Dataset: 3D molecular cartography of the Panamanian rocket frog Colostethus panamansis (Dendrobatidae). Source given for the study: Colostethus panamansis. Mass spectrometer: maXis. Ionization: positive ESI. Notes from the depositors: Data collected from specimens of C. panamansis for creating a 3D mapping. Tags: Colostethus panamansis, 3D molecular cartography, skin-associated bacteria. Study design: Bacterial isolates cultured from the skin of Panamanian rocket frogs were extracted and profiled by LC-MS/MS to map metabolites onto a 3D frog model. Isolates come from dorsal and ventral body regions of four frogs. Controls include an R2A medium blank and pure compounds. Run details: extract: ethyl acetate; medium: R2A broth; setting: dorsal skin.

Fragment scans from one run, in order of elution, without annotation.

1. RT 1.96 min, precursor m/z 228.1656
98.0751	22%
123.1147	15%
141.0876	36%
141.1238	100%
142.1294	10%
169.1242	87%
170.1246	16%
183.1825	10%
202.9979	11%
212.9784	14%

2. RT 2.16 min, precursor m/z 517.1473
127.0554	22%
202.1050	100%
203.1117	35%
232.0688	25%
294.1523	14%
356.1489	16%
357.1910	15%
401.1809	90%
402.1956	18%
403.1852	11%

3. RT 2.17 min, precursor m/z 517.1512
127.0528	17%
200.0823	9%
202.1033	100%
203.1155	17%
232.0706	13%
233.0721	8%
294.1548	15%
327.1458	14%
401.1848	43%
419.1972	9%

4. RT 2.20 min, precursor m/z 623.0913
332.0077	13%
394.0358	25%
414.0459	15%
416.0427	13%
456.0612	22%
476.0725	26%
478.0683	41%
540.0957	100%
541.0959	11%
558.1070	34%

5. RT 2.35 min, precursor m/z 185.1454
97.0566	10%
97.0916	41%
99.0674	14%
110.0989	19%
111.1057	10%
112.1008	14%
116.0885	28%
123.1146	25%
141.1261	100%
167.1469	16%

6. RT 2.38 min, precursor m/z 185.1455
97.0904	49%
99.0735	11%
109.0940	18%
110.1024	42%
116.0885	29%
123.1140	18%
141.1239	100%
142.1287	20%
167.1451	17%
168.1535	13%

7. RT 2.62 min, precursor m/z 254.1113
163.0882	32%
164.0821	26%
165.0913	29%
177.0906	32%
178.1002	23%
190.1049	76%
193.0889	65%
194.0989	70%
206.0994	100%
236.1185	19%

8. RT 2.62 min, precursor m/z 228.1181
113.0494	11%
141.0889	100%
142.0934	21%
166.1240	12%
169.0867	20%
176.9614	12%
184.1350	11%
185.1232	11%
211.0963	22%
212.9875	11%

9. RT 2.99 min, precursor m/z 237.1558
95.0763	17%
110.0879	100%
111.0918	16%
130.1315	8%
164.1429	36%
166.0893	8%
189.1373	8%
209.1803	20%
219.1559	8%
220.1418	12%

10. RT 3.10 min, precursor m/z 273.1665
97.0485	11%
116.0918	33%
142.1103	16%
144.0882	100%
145.0887	20%
167.1395	9%
175.1187	10%
212.1501	13%
221.0277	9%
227.1787	10%

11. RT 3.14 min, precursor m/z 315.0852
102.0655	9%
116.0538	37%
156.1123	10%
199.1022	100%
200.1092	33%
208.1395	8%
233.0926	10%
256.1704	19%
276.2121	10%
299.1452	15%

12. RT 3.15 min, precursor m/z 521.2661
145.0850	18%
159.1022	17%
173.0837	60%
185.1203	22%
203.1377	20%
221.1482	20%
230.1140	100%
255.1506	24%
273.1626	18%
301.1620	16%

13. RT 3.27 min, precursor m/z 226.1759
112.0904	7%
125.0892	80%
126.0927	8%
141.0913	8%
153.0871	8%
154.0985	42%
181.1604	18%
202.9969	8%
209.1620	100%
210.1673	10%

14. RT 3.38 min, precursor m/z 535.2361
102.0688	24%
167.1151	20%
195.1066	34%
213.1220	43%
231.1353	63%
232.1397	19%
241.1209	86%
242.1260	34%
259.1351	100%
277.1466	18%

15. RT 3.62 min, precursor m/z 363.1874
119.0668	11%
123.0638	21%
136.0985	100%
137.1010	7%
147.0710	12%
148.0763	6%
165.0819	66%
166.0850	6%
182.1089	35%
217.1199	7%

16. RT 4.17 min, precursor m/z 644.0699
154.0794	7%
249.9181	9%
267.9337	11%
268.9311	8%
285.9442	24%
347.9095	38%
348.9075	16%
350.9254	9%
365.9208	100%
445.8958	17%

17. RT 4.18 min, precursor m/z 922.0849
205.1264	14%
270.9725	15%
350.4307	13%
350.9546	46%
414.9758	20%
418.9992	15%
430.9288	100%
448.9444	18%
530.9369	13%
534.0004	13%

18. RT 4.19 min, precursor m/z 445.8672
249.9155	38%
252.9647	12%
267.9267	52%
270.9698	12%
283.9489	7%
285.9401	100%
286.9535	14%
347.8997	13%
348.9116	9%
365.9203	20%

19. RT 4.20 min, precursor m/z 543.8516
152.0773	18%
249.9110	16%
250.9218	23%
267.9244	35%
268.9350	25%
285.9407	100%
288.9546	18%
347.9076	42%
350.9230	9%
365.9194	72%

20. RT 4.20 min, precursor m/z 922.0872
96.0589	10%
234.9563	17%
270.9608	10%
282.2155	10%
332.9456	19%
350.9550	73%
430.9312	100%
527.0497	9%
528.9288	16%
790.1400	11%

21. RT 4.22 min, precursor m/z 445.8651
185.1124	10%
247.9112	10%
249.9140	30%
265.9347	11%
267.9262	55%
268.9313	29%
270.9688	13%
283.9429	9%
285.9409	100%
347.9090	17%

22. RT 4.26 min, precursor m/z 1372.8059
98.9989	6%
196.9922	75%
294.9859	100%
392.9781	99%
394.9845	8%
490.9731	60%
588.9697	51%
686.9626	23%
784.9437	15%
882.9475	9%

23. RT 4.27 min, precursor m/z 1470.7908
98.9999	15%
196.9928	87%
294.9857	80%
392.9790	96%
490.9709	100%
588.9634	50%
686.9578	25%
784.9518	19%
882.9432	13%
980.9287	11%

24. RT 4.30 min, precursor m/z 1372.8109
196.9928	72%
294.9861	69%
296.9901	5%
392.9777	100%
394.9756	5%
490.9730	60%
588.9648	37%
686.9547	22%
688.9555	5%
784.9584	6%

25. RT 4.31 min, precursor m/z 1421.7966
99.0006	17%
196.9927	97%
294.9847	70%
392.9767	100%
490.9734	74%
588.9615	52%
686.9601	36%
784.9480	25%
882.9412	19%
980.9650	10%

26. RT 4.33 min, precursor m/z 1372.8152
99.0032	6%
196.9931	72%
294.9854	97%
297.0018	5%
392.9782	100%
490.9727	77%
588.9653	53%
686.9512	24%
784.9384	7%
882.9382	8%

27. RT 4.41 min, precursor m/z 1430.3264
196.9914	100%
294.9863	86%
392.9769	28%
410.0108	17%
447.0381	9%
490.9711	19%
508.0030	14%
588.9616	11%
801.9631	12%
899.9714	14%

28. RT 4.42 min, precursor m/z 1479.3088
196.9933	100%
294.9875	76%
392.9766	58%
490.9704	25%
508.0006	13%
588.9655	23%
686.9568	13%
784.9476	18%
801.9799	13%
1002.9266	16%

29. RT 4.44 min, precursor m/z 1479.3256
196.9933	100%
294.9861	80%
392.9770	32%
414.9638	20%
490.9770	28%
507.9964	18%
588.9557	23%
606.0156	11%
703.9918	22%
784.9526	13%

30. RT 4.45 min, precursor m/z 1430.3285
196.9927	100%
294.9850	72%
392.9776	57%
414.9655	14%
490.9657	32%
508.0020	14%
588.9634	14%
605.9913	16%
686.9596	16%
784.9337	16%

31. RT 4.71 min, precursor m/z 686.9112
98.9403	2%
98.9986	27%
196.9921	100%
198.9922	2%
234.9501	2%
294.9864	18%
297.0042	2%
350.9388	5%
382.0192	7%
390.6931	4%

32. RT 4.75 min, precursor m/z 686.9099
99.0024	24%
117.0157	6%
196.9935	100%
198.9988	4%
199.0177	5%
252.9510	3%
294.9850	12%
382.0233	8%
387.9994	4%
412.1942	3%

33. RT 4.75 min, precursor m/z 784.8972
95.0861	3%
98.9713	3%
99.0009	19%
195.1898	3%
196.9934	100%
294.1169	3%
294.9852	25%
392.9724	4%
397.2651	3%
429.1630	3%

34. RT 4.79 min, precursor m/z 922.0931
234.9569	23%
332.9469	31%
338.9601	24%
350.9501	44%
368.9653	16%
430.9332	100%
445.9091	26%
528.9362	20%
790.1078	17%
791.1292	14%

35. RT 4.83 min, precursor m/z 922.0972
148.0865	13%
270.9748	12%
332.9413	15%
350.9509	35%
414.9504	13%
416.9390	19%
430.9302	100%
445.8938	36%
448.9503	14%
528.9193	15%

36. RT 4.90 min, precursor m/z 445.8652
154.9649	13%
169.1189	9%
198.1099	8%
249.9197	15%
267.9257	44%
268.9323	23%
269.9287	9%
270.9718	18%
285.9420	100%
347.9100	18%

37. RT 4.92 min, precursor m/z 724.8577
116.0293	3%
136.9600	4%
252.9628	10%
270.9734	25%
288.9985	3%
332.9359	33%
334.9406	4%
350.9511	100%
430.9314	19%
448.9400	3%

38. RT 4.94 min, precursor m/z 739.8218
285.9355	10%
347.9109	39%
348.9104	9%
365.9199	100%
416.9467	7%
430.9212	5%
443.9014	6%
445.8957	50%
446.6807	5%
446.9021	6%

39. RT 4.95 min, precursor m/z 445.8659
149.0845	21%
155.1062	8%
249.9077	25%
250.9227	16%
267.9275	49%
268.9350	10%
270.9713	32%
285.9407	100%
347.9067	8%
365.9179	10%

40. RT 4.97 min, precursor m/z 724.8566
234.9523	7%
252.9641	9%
270.9721	35%
332.9392	32%
337.0656	6%
350.9532	100%
354.9404	5%
368.9626	12%
416.9449	6%
430.9332	23%

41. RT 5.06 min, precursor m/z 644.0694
249.9156	19%
252.9156	8%
267.9187	14%
270.9353	8%
285.9421	54%
288.9408	18%
347.9062	39%
348.9152	9%
350.9459	35%
365.9193	100%

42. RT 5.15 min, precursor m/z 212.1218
97.0874	8%
125.0907	100%
126.1011	8%
135.1382	8%
153.0870	12%
166.9702	13%
195.0804	7%
195.1078	24%
198.0158	10%
203.0024	11%

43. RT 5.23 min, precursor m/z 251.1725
109.0840	5%
110.0888	100%
122.0894	10%
148.0709	6%
161.1338	6%
166.0879	20%
178.1617	60%
223.1944	16%
234.1626	8%
235.1708	10%

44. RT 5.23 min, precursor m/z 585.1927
98.9999	22%
110.0485	13%
127.0578	100%
127.0902	12%
128.0614	13%
171.0310	12%
207.0365	14%
225.0518	63%
243.0658	20%
558.1171	14%

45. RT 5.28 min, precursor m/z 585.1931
98.9999	24%
109.0455	20%
127.0594	100%
128.0631	4%
207.0352	16%
225.0523	56%
226.0535	4%
243.0652	31%
243.1349	4%
558.1019	11%

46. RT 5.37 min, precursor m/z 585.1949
98.9998	26%
99.0608	7%
109.0444	15%
127.0597	100%
128.0631	9%
207.0364	23%
225.0521	69%
226.0560	8%
243.0645	28%
558.1093	8%

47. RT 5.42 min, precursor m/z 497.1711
97.0445	12%
99.0002	100%
109.0436	16%
127.0575	42%
155.0374	10%
173.0484	67%
205.0802	15%
207.0383	59%
225.0534	9%
281.0887	10%

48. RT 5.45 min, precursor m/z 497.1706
98.9997	100%
103.0564	12%
109.0449	18%
127.0581	30%
141.0178	19%
145.0746	11%
173.0496	60%
183.0298	10%
207.0396	33%
225.0634	16%

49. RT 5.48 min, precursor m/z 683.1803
98.9990	12%
127.0585	42%
171.0316	7%
207.0366	13%
225.0514	100%
243.0638	49%
261.0804	19%
405.1456	27%
423.1557	9%
622.1442	13%

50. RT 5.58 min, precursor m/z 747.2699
98.9999	29%
127.0582	73%
129.0636	8%
207.0389	27%
225.0517	100%
226.0573	8%
243.0655	72%
251.1940	10%
388.0552	10%
405.1414	24%

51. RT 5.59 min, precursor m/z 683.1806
127.0591	62%
207.0369	26%
225.0546	100%
226.0531	18%
243.0658	85%
261.0807	11%
357.9372	9%
405.1369	27%
480.4747	10%
622.1265	17%

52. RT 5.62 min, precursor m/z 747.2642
98.9986	25%
127.0597	78%
129.0660	8%
207.0382	18%
225.0528	100%
226.0499	12%
243.0651	78%
405.1551	33%
471.7760	9%
519.1993	12%

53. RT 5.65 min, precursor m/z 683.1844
99.0011	18%
127.0584	24%
141.0130	9%
207.0375	15%
225.0522	100%
243.0629	46%
244.0664	10%
261.0749	11%
405.1429	10%
622.1142	11%

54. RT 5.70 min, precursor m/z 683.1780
117.0070	11%
127.0582	74%
207.0390	24%
225.0524	100%
243.0637	74%
244.0690	21%
405.1460	24%
406.1431	13%
622.1567	13%
623.1252	17%

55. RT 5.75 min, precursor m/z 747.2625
99.0026	7%
110.0491	6%
127.0601	41%
207.0412	14%
225.0546	100%
226.0573	11%
243.0647	55%
244.0775	5%
405.1432	45%
406.1398	6%

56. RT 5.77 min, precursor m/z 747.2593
109.0462	8%
127.0586	56%
128.0586	5%
207.0367	16%
225.0540	100%
226.0600	11%
243.0654	43%
244.0691	5%
295.9838	5%
405.1459	32%

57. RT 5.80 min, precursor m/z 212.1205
125.0924	100%
126.0957	15%
152.1025	11%
153.0934	21%
154.0948	13%
168.0857	12%
194.9946	10%
195.0316	12%
195.1114	25%
202.9975	16%

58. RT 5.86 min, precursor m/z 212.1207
98.0766	5%
114.1060	6%
125.0890	100%
126.0924	15%
148.9551	10%
153.0857	8%
170.0957	6%
186.0964	8%
195.1088	38%
196.1104	6%

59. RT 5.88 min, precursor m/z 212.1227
125.0909	100%
126.0902	7%
133.1073	5%
153.0917	16%
158.9289	4%
170.1006	9%
174.9784	6%
195.1081	54%
196.1089	8%
203.0036	9%

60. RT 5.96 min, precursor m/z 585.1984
98.9989	23%
109.0465	14%
127.0585	100%
128.0617	10%
207.0385	27%
225.0531	69%
243.0676	24%
257.9725	5%
405.1434	8%
558.1063	16%
